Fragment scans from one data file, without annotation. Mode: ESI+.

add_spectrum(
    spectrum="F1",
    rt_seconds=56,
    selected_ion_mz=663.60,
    peaks=[(423.36, 86), (551.26, 286), (607.25, 999), (608.34, 154)]
)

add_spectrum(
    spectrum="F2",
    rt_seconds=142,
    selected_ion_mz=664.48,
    peaks=[(551.27, 231), (552.32, 124), (607.25, 999), (608.33, 404)]
)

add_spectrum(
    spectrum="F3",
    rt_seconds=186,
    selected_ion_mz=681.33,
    peaks=[(663.36, 999), (664.32, 160)]
)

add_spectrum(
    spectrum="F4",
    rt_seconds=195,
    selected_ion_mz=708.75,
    peaks=[(663.38, 999), (664.42, 411)]
)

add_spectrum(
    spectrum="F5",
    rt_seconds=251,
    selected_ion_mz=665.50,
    peaks=[(552.29, 149), (553.34, 46), (607.30, 80), (608.25, 999), (609.36, 234), (647.36, 62)]
)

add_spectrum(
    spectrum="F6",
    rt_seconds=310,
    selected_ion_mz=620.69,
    peaks=[(531.45, 197), (561.45, 644), (563.46, 676), (603.33, 999)]
)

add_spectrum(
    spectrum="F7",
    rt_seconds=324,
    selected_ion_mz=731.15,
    peaks=[(663.34, 999), (671.50, 110), (712.55, 53)]
)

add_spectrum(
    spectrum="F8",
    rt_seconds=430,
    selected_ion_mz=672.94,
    peaks=[(613.56, 999), (653.55, 145), (655.50, 343)]
)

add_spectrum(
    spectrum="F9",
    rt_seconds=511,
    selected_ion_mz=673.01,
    peaks=[(613.50, 999), (615.50, 387), (653.59, 452), (655.55, 595)]
)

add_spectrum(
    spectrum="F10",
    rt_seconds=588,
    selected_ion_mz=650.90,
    peaks=[(481.32, 999)]
)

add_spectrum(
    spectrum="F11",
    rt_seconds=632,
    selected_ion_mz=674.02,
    peaks=[(615.36, 322), (655.54, 999)]
)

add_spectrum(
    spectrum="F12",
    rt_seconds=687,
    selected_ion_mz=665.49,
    peaks=[(552.31, 150), (553.27, 51), (607.36, 106), (608.26, 999), (609.36, 343), (647.32, 57)]
)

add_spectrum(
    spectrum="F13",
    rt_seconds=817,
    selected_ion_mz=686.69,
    peaks=[(627.59, 596), (668.45, 272), (669.46, 999)]
)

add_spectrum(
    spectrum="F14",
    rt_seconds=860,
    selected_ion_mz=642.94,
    peaks=[(585.62, 999), (624.36, 310)]
)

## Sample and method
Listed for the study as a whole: Dunaliella tertiolecta, Alteromonas spp. TW2, Alteromonas spp. TW7, Alteromonas spp. ALT199
Mass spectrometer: LTQ FT
Preparation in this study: Samples collected on wafers and analysed by nanoDESI-MS on an LTQ FT, in two m/z ranges (100-500 and 500-2000).
Material: filtered seawater
Method: nanoDESI, m/z 500-2000
Project: Microbial Sea Water Aerosol Wafer Collection NanoDESI-MS (CAICE)
